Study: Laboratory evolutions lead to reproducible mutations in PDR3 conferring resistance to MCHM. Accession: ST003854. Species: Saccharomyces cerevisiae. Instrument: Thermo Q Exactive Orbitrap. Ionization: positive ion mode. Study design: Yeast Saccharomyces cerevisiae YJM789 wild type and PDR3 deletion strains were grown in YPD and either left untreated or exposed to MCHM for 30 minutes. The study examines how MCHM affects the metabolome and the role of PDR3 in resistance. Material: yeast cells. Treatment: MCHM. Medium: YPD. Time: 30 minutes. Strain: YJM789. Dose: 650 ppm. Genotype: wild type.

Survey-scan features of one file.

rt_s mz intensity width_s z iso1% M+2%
93 211.119 5.3e5 3 - - -
93 245.161 4.8e5 4 - - -
93 195.996 3.2e5 4 - - -
93 90.092 2.6e5 12 - - -
93 114.893 2.1e5 7 - - -
93 313.366 1.3e5 6 - - -
93 727.366 1.0e5 8 - - -
93 83.039 9.6e4 11 - - -
94 312.132 1.8e6 2 - - -
94 112.896 7.9e5 9 - - -
94 350.088 7.7e5 2 - - -
94 237.087 7.3e5 4 - - -
94 383.229 4.3e5 2 - - -
94 208.014 3.1e5 6 - - -
94 276.872 3.0e5 6 - - -
94 183.113 2.7e5 6 - - -
94 310.175 1.7e5 5 - - -
94 445.293 1.6e5 11 - - -
94 258.900 1.4e5 11 - - -
95 267.033 1.7e6 2 - - -
95 150.078 1.6e6 5 - - -
95 274.873 1.3e6 7 - - -
95 171.113 1.3e6 3 - - -
95 249.061 1.1e6 3 - - -
95 190.121 1.1e6 3 - - -
95 350.995 7.5e5 3 - - -
95 333.023 5.7e5 3 - - -
95 177.135 5.0e5 4 - - -
95 83.050 4.2e5 5 - - -
95 106.951 4.2e5 10 - - -
95 174.896 2.9e5 8 - - -
95 121.017 2.6e5 8 - - -
95 80.988 2.4e5 8 - - -
95 411.142 1.4e5 10 - - -
95 267.134 1.7e6 3 - - -
95 116.082 1.7e6 3 - - -
95 208.884 1.3e6 6 - - -
95 371.229 1.2e6 3 - - -
95 374.809 9.8e5 6 - - -
95 458.770 8.7e5 6 - - -
95 324.132 6.6e5 3 - - -
95 190.912 6.0e5 9 - - -
95 139.915 5.1e5 8 - - -
95 358.835 4.5e5 6 - - -
95 401.267 4.5e5 9 1 28 -
95 542.732 4.4e5 6 - - -
95 309.062 4.2e5 5 - - -
95 409.185 4.1e5 4 - - -
95 376.807 3.8e5 6 - - -
95 460.768 3.5e5 6 - - -
95 306.148 3.5e5 4 - - -
95 359.229 3.4e5 5 - - -
95 145.170 3.2e5 15 - - -
95 374.229 3.0e5 3 - - -
95 442.796 2.6e5 6 - - -
95 544.730 2.4e5 5 - - -
95 539.298 2.4e5 12 - - -
95 280.819 2.3e5 6 - - -
95 194.855 2.2e5 9 - - -
95 626.693 2.0e5 4 - - -
95 321.131 1.8e5 10 - - -
95 526.758 1.8e5 5 - - -
95 393.023 1.6e5 4 - - -
95 367.152 1.5e5 6 - - -
95 232.811 1.0e5 3 - - -
95 109.917 1.0e5 4 - - -
95 210.883 9.6e4 3 - - -
95 192.910 8.5e4 5 - - -
96 357.240 1.3e6 10 1 21 -
96 170.033 9.7e5 3 - - -
96 146.981 8.4e5 25 - - -
96 332.218 6.1e5 4 - - -
96 58.066 3.5e5 5 - - -
96 289.141 2.4e5 7 - - -
96 127.051 2.1e5 2 - - -
96 296.804 2.0e5 6 - - -
96 294.844 1.7e5 5 - - -
96 311.126 1.4e5 8 - - -
96 489.319 1.3e5 6 - - -
97 251.151 2.2e6 4 - - -
97 341.955 1.8e6 3 - - -
97 147.044 1.5e6 3 - - -
97 119.050 1.4e6 3 - - -
97 425.916 1.3e6 3 - - -
97 242.019 1.1e6 3 - - -
97 212.843 1.1e6 8 - - -
97 137.079 1.1e6 3 - - -
97 262.119 8.3e5 3 - - -
97 233.079 7.9e5 8 - - -
97 183.078 5.7e5 3 - - -
97 509.878 5.1e5 3 - - -
97 277.105 4.8e5 8 - - -
97 385.272 4.6e5 10 - - -
97 118.066 3.4e5 3 - - -
97 189.053 2.9e5 8 - - -
97 327.121 2.7e5 10 - - -
97 214.841 2.7e5 6 - - -
97 107.050 2.5e5 5 - - -
97 429.298 2.2e5 11 - - -
97 231.100 2.0e5 6 - - -
97 365.157 1.8e5 10 - - -
97 339.121 1.6e5 8 - - -
98 87.045 1.5e6 3 - - -
98 174.887 1.4e6 9 - - -
98 176.071 1.4e6 4 - - -
98 86.061 1.3e6 3 - - -
98 360.213 1.3e6 3 1 17 -
98 243.134 3.3e5 6 - - -
98 154.098 2.8e5 3 - - -
98 398.168 1.6e5 4 - - -
98 380.765 1.6e5 3 - - -
98 371.220 1.4e5 10 - - -
98 261.074 1.1e5 6 - - -
99 279.134 1.4e6 3 - - -
99 334.981 1.3e6 3 - - -
99 577.276 1.3e6 3 1 31 -
99 157.097 9.5e5 3 - - -
99 310.117 7.3e5 3 - - -
99 295.129 6.1e5 3 - - -
99 384.011 5.9e5 5 - - -
99 132.066 5.5e5 2 - - -
99 336.072 4.3e5 3 - - -
99 79.993 3.8e5 5 - - -
99 337.056 3.6e5 3 - - -
99 190.013 2.2e5 3 - - -
99 347.183 2.0e5 10 - - -
99 346.055 2.0e6 5 1 14 -
99 298.117 1.3e6 4 - - -
99 615.231 9.2e5 3 - - -
99 131.081 8.8e5 2 - - -
99 207.080 8.5e5 3 - - -
99 117.103 8.3e5 3 - - -
99 318.203 5.4e5 3 - - -
99 110.522 4.4e5 4 - - -
99 344.182 4.2e5 3 - - -
99 345.214 4.0e5 4 - - -
99 201.124 2.7e5 3 - - -
99 152.057 2.5e5 5 - - -
99 323.041 2.5e5 3 - - -
99 100.076 2.2e5 4 - - -
99 302.135 2.0e5 3 - - -
99 415.257 1.8e5 3 - - -
99 83.072 1.7e5 12 - - -
99 297.110 1.6e5 7 - - -
99 397.162 1.2e5 10 - - -
99 111.522 1.0e5 6 - - -
99 83.083 9.0e4 4 - - -
100 237.087 1.5e6 5 - - -
100 357.214 1.2e6 3 - - -
100 227.139 9.9e5 3 - - -
100 453.168 9.4e5 17 1 26 -
100 114.055 8.2e5 3 - - -
100 165.114 8.0e5 3 - - -
100 311.148 6.0e5 2 - - -
100 134.081 5.3e5 7 - - -
100 178.123 5.1e5 84 - - -
100 441.189 3.0e5 12 - - -
100 384.153 3.0e5 2 - - -
100 223.989 2.2e5 5 - - -
100 308.091 2.0e5 3 - - -
100 401.157 1.8e5 12 - - -
100 141.959 1.4e5 10 - - -
100 383.147 1.2e5 8 - - -
100 353.136 8.3e4 7 - - -
101 331.198 1.9e6 4 - - -
101 395.170 8.9e5 2 - - -
101 273.075 5.7e5 2 - - -
101 257.150 5.3e5 5 - - -
101 345.132 4.7e5 3 - - -
101 215.093 3.9e5 5 - - -
101 316.187 3.6e5 4 - - -
101 158.913 3.0e5 5 - - -
101 195.123 2.6e5 4 - - -
101 141.114 2.4e5 24 - - -
101 413.157 1.9e5 6 - - -
101 167.013 1.6e5 10 - - -
101 417.235 1.4e5 4 - - -
101 113.035 8.1e4 7 - - -
101 124.087 7.6e4 7 - - -
102 149.993 1.3e6 4 - - -
102 280.130 8.2e5 4 - - -
102 229.119 5.1e5 3 - - -
102 319.285 1.5e5 13 - - -
102 347.315 1.2e5 11 - - -
103 268.127 1.7e6 4 - - -
103 140.068 1.6e6 7 - - -
103 326.133 1.5e6 3 - - -
103 230.114 1.1e6 4 - - -
103 202.007 1.1e6 2 - - -
103 348.115 6.2e5 2 - - -
103 608.341 6.0e5 3 - - -
103 175.046 4.8e5 2 - - -
103 370.096 4.3e5 2 - - -
103 318.130 3.3e5 5 - - -
103 82.946 1.0e5 4 - - -
103 365.180 2.0e6 4 - - -
103 276.171 1.4e6 3 1 17 -
103 242.926 1.3e6 4 - - -
103 387.162 1.1e6 3 - - -
103 337.981 1.1e6 3 - - -
